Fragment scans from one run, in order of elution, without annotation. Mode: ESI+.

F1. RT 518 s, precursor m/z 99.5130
mz        rel_int
76.934    2222
78.998    3254
83.899    1270
83.996    3491
87.005    4365
88.006    10000
97.009    3096
97.025    1666

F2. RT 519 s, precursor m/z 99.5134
mz        rel_int
88.007    4341
97.011    10000
98.008    3301

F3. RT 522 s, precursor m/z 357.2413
mz        rel_int
75.026    335
98.100    363
128.063   178
133.052   246
147.073   226
159.091   212
162.012   150
165.127   246
181.992   212
184.074   335
185.168   226
185.993   157
191.112   280
204.761   164
216.136   274
237.186   226
237.881   233
243.204   335
245.081   157
253.029   185
262.250   178
263.252   144
285.231   185
294.252   144
295.198   219
299.149   369
301.137   260
319.256   219
321.180   226
324.067   226
340.886   191
342.283   198
346.193   198
355.122   178
355.286   1676
357.241   10000

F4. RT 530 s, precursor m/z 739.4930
mz        rel_int
86.099    231
184.075   2625
381.192   334
381.241   10000
382.243   2798
383.256   394

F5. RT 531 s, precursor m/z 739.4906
mz        rel_int
125.000   240
184.075   3552
381.242   10000
382.244   2219
383.247   399
735.591   208

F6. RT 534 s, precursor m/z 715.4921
mz        rel_int
184.076   1395
357.242   3101
358.247   625
359.253   247
381.242   10000
382.246   2522
383.247   680

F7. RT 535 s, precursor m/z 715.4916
mz        rel_int
184.076   1144
357.241   3975
358.244   1025
359.249   498
381.241   10000
382.247   3027
383.257   370

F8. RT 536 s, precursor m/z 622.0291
mz        rel_int
81.069    425
103.989   373
125.994   321
165.089   608
165.937   330
168.891   312
184.071   868
185.998   304
189.038   486
207.113   347
207.993   321
229.922   686
247.935   391
248.921   460
254.021   312
254.929   304
267.118   295
269.937   460
291.936   469
303.997   295
311.003   373
315.061   330
329.954   365
393.979   495
495.998   373
529.122   356
540.000   1615
558.012   391
573.072   304
573.344   547
579.395   312
601.103   338
604.374   408
619.445   938
620.397   347
622.028   10000

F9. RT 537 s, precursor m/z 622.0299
mz        rel_int
95.086    411
112.077   374
123.010   420
126.139   384
165.092   941
181.083   429
184.071   447
192.074   447
202.044   393
209.047   347
227.923   530
234.872   365
243.167   429
247.942   365
248.917   347
274.933   356
291.933   347
309.965   365
329.012   384
341.180   758
342.183   374
342.247   356
351.962   365
353.228   384
357.094   347
357.245   557
359.189   776
426.192   447
431.170   365
451.276   384
457.970   438
470.736   356
477.991   795
540.005   1242
619.442   1114
622.027   10000

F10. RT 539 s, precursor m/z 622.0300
mz        rel_int
83.088    417
93.065    372
147.944   372
166.078   463
186.968   781
198.037   454
204.049   445
227.926   862
231.171   399
233.086   435
243.943   435
245.938   481
248.914   526
267.942   445
287.941   581
292.768   408
301.219   635
309.252   408
311.959   499
329.959   590
331.954   472
335.187   744
341.181   6670
345.164   681
371.767   645
456.013   435
457.791   508
474.750   508
477.998   544
539.997   445
558.018   490
619.432   1770
619.482   744
619.635   590
620.511   463
622.029   10000

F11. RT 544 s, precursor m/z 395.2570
mz        rel_int
95.089    595
109.103   454
119.017   610
161.063   735
185.033   845
200.148   563
203.018   641
205.209   516
223.860   626
224.099   563
225.165   626
226.056   1033
227.176   595
263.060   641
264.279   516
267.123   610
273.230   798
275.239   720
300.213   438
303.189   798
315.002   485
317.181   501
321.213   485
328.897   579
333.270   454
334.214   548
334.241   595
338.194   548
348.231   532
357.274   469
359.293   1080
361.850   579
372.268   563
384.248   673
393.288   626
395.260   10000

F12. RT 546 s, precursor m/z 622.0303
mz        rel_int
116.074   385
125.001   729
175.028   336
184.076   10000
185.077   1032
211.098   344
225.075   352
247.932   696
254.921   344
257.962   327
269.939   434
285.954   508
311.941   410
323.151   344
331.224   1130
336.951   442
355.161   344
380.768   467
393.979   434
427.032   352
455.989   401
464.996   450
477.995   811
495.215   623
502.129   401
509.279   377
533.172   377
540.004   770
558.020   393
584.225   549
598.351   327
619.478   1859
620.386   598
620.432   426
620.476   999
622.030   7578

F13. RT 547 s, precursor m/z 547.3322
mz        rel_int
104.106   844
115.966   331
171.117   224
183.083   407
184.075   2446
236.125   203
263.048   5757
264.053   809
305.245   285
319.031   224
319.113   5845
320.114   2096
375.173   9375
376.177   2462
376.263   234
377.183   585
393.187   285
411.278   295
431.181   239
431.233   4390
432.241   1022
461.263   407
482.539   275
486.695   244
487.209   219
487.299   10000
488.301   3831
489.309   646
490.303   209
509.281   2605
510.231   224
511.315   275
525.239   244
544.352   427
545.367   214
547.327   341

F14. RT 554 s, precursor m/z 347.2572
mz        rel_int
84.958    382
109.106   650
121.099   478
161.137   707
193.005   841
201.020   555
202.893   688
216.054   497
233.853   402
261.141   669
271.246   631
272.086   478
283.874   497
310.087   707
313.286   516
317.245   669
329.379   1033
337.196   707
345.291   880
347.258   10000

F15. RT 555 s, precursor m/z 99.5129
mz        rel_int
76.934    1301
79.001    2032
87.004    1708
88.006    1951
96.865    1464
97.009    10000
97.109    1097
98.007    1342

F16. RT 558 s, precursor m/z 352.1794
mz        rel_int
125.005   1060
131.003   1141
139.007   745
141.019   663
142.997   675
146.996   885
153.999   1024
156.985   722
165.020   687
167.037   989
170.997   710
171.032   885
172.995   1246
174.988   1932
176.988   652
183.051   792
184.075   3330
185.010   955
189.008   2271
199.002   1176
199.028   1932
203.021   1444
213.042   792
225.037   640
239.250   698
264.269   2048
311.154   3806
311.191   1094
312.197   1118
313.156   1373
329.165   10000
330.163   1176
330.203   908
331.161   1141
344.294   850
352.184   734

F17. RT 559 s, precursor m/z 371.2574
mz        rel_int
81.069    248
85.102    255
119.055   319
120.056   255
138.098   255
139.093   206
141.069   276
157.090   262
173.009   241
199.136   206
205.192   206
207.211   220
259.247   326
271.208   234
273.246   262
293.160   525
294.207   206
310.243   255
311.160   248
312.197   439
312.257   241
313.148   227
313.205   234
314.141   206
329.160   220
329.199   496
329.295   276
331.304   468
332.306   319
334.049   248
335.105   220
367.028   206
369.194   546
369.239   241
369.304   319
371.256   10000

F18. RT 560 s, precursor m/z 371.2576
mz        rel_int
75.025    227
87.100    322
95.017    521
112.999   435
124.085   388
128.107   284
145.011   246
145.103   350
163.921   189
174.991   208
177.130   199
183.035   208
184.077   549
193.082   265
194.956   331
207.069   303
249.194   322
249.224   199
303.022   294
307.291   218
309.144   256
312.190   218
314.174   303
317.101   578
317.283   275
331.217   435
331.303   578
339.216   369
350.256   322
350.768   435
351.233   312
356.083   199
359.274   303
359.791   549
369.290   388
371.256   10000

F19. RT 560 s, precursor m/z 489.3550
mz        rel_int
95.085    286
99.080    251
119.092   313
124.089   349
135.082   295
143.972   278
184.071   483
190.155   358
243.140   269
252.149   475
263.044   2194
273.170   412
280.233   510
287.236   286
319.107   1584
320.117   286
337.257   322
353.280   295
356.195   394
362.011   331
362.090   385
372.122   304
375.176   3948
376.176   1316
382.257   286
404.296   260
431.237   3250
432.240   869
433.244   483
457.366   385
459.155   331
473.358   457
478.202   269
487.298   2390
487.338   1522
489.356   10000

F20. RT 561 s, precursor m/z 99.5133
mz        rel_int
88.005    4473
89.003    1781
90.507    1401
97.010    8945
97.511    1288
99.514    10000

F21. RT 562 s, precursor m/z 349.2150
mz        rel_int
85.103    405
93.071    405
95.118    174
98.979    428
124.974   382
124.997   370
125.963   533
131.003   359
163.072   382
184.019   382
223.050   301
256.273   255
264.276   451
265.265   289
266.175   451
274.942   255
287.217   405
296.211   405
299.183   370
303.180   613
308.875   336
309.242   243
311.147   289
311.190   370
313.208   1065
313.277   579
314.236   278
315.311   324
324.237   370
327.232   336
331.217   1215
331.281   220
332.268   382
332.323   417
346.773   162
349.217   10000

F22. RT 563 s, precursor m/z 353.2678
mz        rel_int
95.088    108
111.006   88
112.991   119
133.104   132
143.087   75
148.086   79
179.140   103
184.074   1074
185.075   150
191.181   108
193.087   75
195.121   101
204.979   79
210.080   77
226.116   90
230.137   163
230.854   79
234.188   161
236.216   81
239.246   147
258.871   92
262.257   75
264.271   557
265.140   81
265.283   101
270.092   86
313.294   95
331.304   238
331.749   110
343.288   88
345.293   139
347.206   88
350.761   81
351.159   99
351.229   2441
353.268   10000

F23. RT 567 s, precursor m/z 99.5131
mz        rel_int
81.071    1677
87.002    807
88.004    10000
89.003    2671
92.982    1242
93.002    3044
93.122    931
97.010    8384

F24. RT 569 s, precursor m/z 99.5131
mz        rel_int
78.999    1744
79.996    1744
88.006    6641
89.001    1064
92.949    1532
97.010    10000
97.030    1660
97.095    1830
98.005    6597

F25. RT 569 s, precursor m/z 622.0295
mz        rel_int
125.993   477
130.042   366
147.131   421
165.089   1442
184.079   1042
210.992   399
215.140   399
219.046   366
224.044   388
239.178   454
243.946   466
248.916   399
265.940   377
267.936   443
289.951   831
303.161   488
309.948   499
331.213   643
340.194   610
356.137   388
393.968   698
413.924   499
470.301   587
475.989   410
477.980   499
482.167   532
489.698   466
500.300   377
540.010   1187
558.027   987
566.298   477
584.534   377
585.341   510
588.960   388
620.360   454
622.031   10000

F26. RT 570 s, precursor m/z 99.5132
mz        rel_int
79.001    1216
87.009    1276
88.004    4895
89.950    1098
92.949    682
97.011    10000
97.996    950

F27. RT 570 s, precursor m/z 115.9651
mz        rel_int
102.941   508
115.964   10000

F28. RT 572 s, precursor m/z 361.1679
mz        rel_int
95.087    1354
130.945   1323
131.000   2153
141.137   1384
148.990   2153
153.990   1969
158.994   1846
167.012   2676
169.015   1323
177.016   1477
182.994   2277
184.994   2031
189.008   2277
191.007   2708
196.071   1293
203.019   2307
205.023   1724
207.072   2092
211.032   3230
212.045   1323
223.031   6245
224.046   3262
225.054   1293
229.034   2522
230.045   2646
231.040   1661
235.095   2031
236.804   1354
239.059   1938
251.061   1600
263.065   1415
265.067   3293
266.084   1724
359.160   2615
359.256   5107
361.167   10000

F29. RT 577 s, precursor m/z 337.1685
mz        rel_int
122.975   386
132.997   361
142.999   961
148.992   303
153.002   505
153.021   370
154.998   306
156.981   300
167.007   401
167.038   456
169.018   416
170.997   1001
171.035   389
174.990   958
179.039   707
181.031   297
182.995   321
185.011   1384
186.992   548
189.006   1078
191.003   560
193.050   309
197.010   530
199.003   291
199.029   781
201.002   352
203.024   671
211.003   328
225.043   1016
239.059   1118
253.069   429
255.069   340
265.075   306
267.091   312
335.153   759
337.169   10000

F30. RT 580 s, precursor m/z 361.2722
mz        rel_int
84.938    199
85.102    498
86.102    555
133.981   370
166.999   512
184.075   1948
194.057   441
199.023   171
205.020   711
212.033   413
219.055   356
219.873   327
231.080   327
246.230   569
248.979   583
249.264   555
264.256   598
278.284   441
296.288   356
299.124   811
317.151   540
319.193   441
337.211   1266
341.241   341
343.047   341
355.215   171
359.328   598
361.276   10000

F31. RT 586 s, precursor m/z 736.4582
mz        rel_int
86.096    576
101.879   350
125.001   690
162.024   396
165.091   885
166.089   278
177.095   201
178.088   216
179.050   1539
184.074   10000
185.077   963
205.128   257
233.057   468
245.063   201
308.094   3818
310.098   448
378.272   334
655.465   252
733.566   391
733.620   350
734.570   1266
736.449   350

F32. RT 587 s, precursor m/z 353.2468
mz        rel_int
81.070    2759
90.064    863
95.013    1175
98.987    1007
113.097   863
124.094   887
125.001   1606
131.090   839
155.050   887
174.137   792
184.074   10000
201.012   792
213.130   1247
222.217   935
224.165   1534
230.018   767
235.143   720
236.233   720
238.081   863
239.231   863
256.275   983
264.269   4172
265.232   1007
291.197   815
302.172   1007
308.898   695
314.766   671
319.191   1223
331.311   2062
337.211   887
339.727   815
343.280   959
343.782   935
351.169   767
351.213   959
353.242   2878

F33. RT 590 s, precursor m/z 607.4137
mz        rel_int
110.975   208
125.133   323
135.083   208
137.098   208
137.134   269
144.088   219
149.097   214
165.091   10000
166.096   1321
178.849   203
184.072   280
190.109   258
205.123   466
229.150   203
231.032   252
336.295   219
337.164   400
337.667   203
353.226   280
423.271   230
428.373   510
429.290   263
429.376   1514
438.775   263
447.215   230
469.276   236
470.276   203
512.056   208
604.429   285
604.860   225
605.371   307
605.450   219

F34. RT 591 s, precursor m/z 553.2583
mz        rel_int
95.009    392
115.962   749
117.072   392
117.962   737
161.100   346
167.937   507
173.010   369
179.145   346
180.960   357
185.008   541
189.080   346
189.112   392
209.059   495
239.168   749
247.938   438
248.918   415
251.156   369
255.008   426
268.196   369
313.279   392
315.270   415
317.259   380
321.938   357
341.745   449
350.660   507
361.792   449
423.168   369
424.306   426
436.213   369
441.335   403
521.401   392
525.975   576
527.992   2074
528.515   495
529.048   357
553.254   10000

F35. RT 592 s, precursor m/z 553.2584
mz        rel_int
86.098    776
95.016    1035
117.958   503
152.159   517
153.063   575
161.137   517
175.991   546
177.131   546
183.099   503
185.082   733
195.073   546
207.011   690
208.133   675
266.223   517
277.212   517
285.098   575
303.231   517
340.153   532
343.194   575
414.306   690
417.235   517
419.196   603
423.307   589
470.980   532
482.985   589
483.920   517
488.338   589
507.868   646
527.992   1910
528.503   517
528.994   1724
537.000   1509
537.957   1020
537.989   632
544.360   575
553.256   10000

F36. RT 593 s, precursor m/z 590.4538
mz        rel_int
83.084    937
104.108   9087
113.096   960
124.999   2998
125.088   843
158.998   1007
159.090   984
160.974   890
163.017   1007
184.074   8828
224.105   1100
241.011   797
243.224   750
263.250   1311
266.153   773
269.119   913
287.053   913
299.009   820
307.221   1030
310.167   843
348.193   1007
367.732   1359
369.062   773
419.358   1194
429.731   797
433.307   1054
448.060   820
464.334   797
478.238   867
478.337   1616
571.309   937
571.430   1545
587.427   2318
588.402   890
588.451   1710
590.452   10000

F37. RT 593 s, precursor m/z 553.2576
mz        rel_int
83.051    592
94.018    511
99.084    457
115.041   579
135.121   498
157.016   754
180.140   511
181.156   471
184.075   1225
185.054   538
189.009   579
218.977   538
227.019   538
282.135   619
292.980   471
321.932   485
338.180   471
361.232   956
371.095   565
414.370   579
422.341   714
424.986   687
433.947   727
480.709   457
493.519   619
520.406   579
526.990   485
527.031   538
527.996   848
529.018   565
529.975   646
534.808   471
535.393   457
537.004   1696
537.492   754
553.253   10000

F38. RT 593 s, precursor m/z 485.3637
mz        rel_int
83.084    1044
84.935    509
109.104   709
111.118   589
119.090   455
133.099   455
135.121   1232
142.080   468
142.130   509
147.120   482
153.130   455
154.087   442
165.129   522
171.136   1138
173.128   562
175.144   562
179.150   536
182.169   629
187.034   482
211.173   549
219.221   468
245.224   643
264.243   482
281.252   2115
286.088   536
289.211   562
313.722   562
327.309   522
331.267   482
427.825   509
429.338   602
437.208   482
449.362   509
474.837   576
482.428   468
485.357   10000

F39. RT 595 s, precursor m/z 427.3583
mz        rel_int
81.073    1262
83.086    1462
122.076   1395
125.003   1727
125.060   1130
137.099   1229
156.117   1594
158.959   1130
163.020   2059
165.092   10000
166.095   1096
180.955   1462
184.072   3687
185.009   1163
187.007   2059
189.081   1229
191.018   1096
191.102   1130
203.022   1860
204.975   1561
205.123   1362
214.051   1229
221.005   1561
321.210   1295
339.189   2393
341.172   1130
347.194   1130
352.233   1130
356.170   1130
379.195   1096
409.274   1561
419.280   1528
424.812   1295
425.130   1130
425.268   1096
427.360   3423

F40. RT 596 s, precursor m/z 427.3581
mz        rel_int
85.106    1588
119.086   2466
151.118   1554
156.981   1250
158.984   1149
163.017   1182
165.093   10000
165.131   1149
167.097   1554
174.101   1284
184.075   2871
185.077   1284
187.116   1588
187.154   1250
188.909   1216
199.024   1621
221.048   1453
225.042   1418
242.957   1824
271.251   1385
305.237   1621
317.253   1182
335.142   1722
339.185   1453
343.171   1216
343.199   1385
357.200   1621
357.237   1418
363.823   1385
373.222   1216
389.187   1385
389.297   1182
391.334   1926
408.761   2297
422.705   1621
425.300   3513

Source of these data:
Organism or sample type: Homo sapiens
Mass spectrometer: maXis 4G
Preparation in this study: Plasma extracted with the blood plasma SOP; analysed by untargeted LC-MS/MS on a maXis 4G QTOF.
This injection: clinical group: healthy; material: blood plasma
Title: Nobel twin study blood plasma
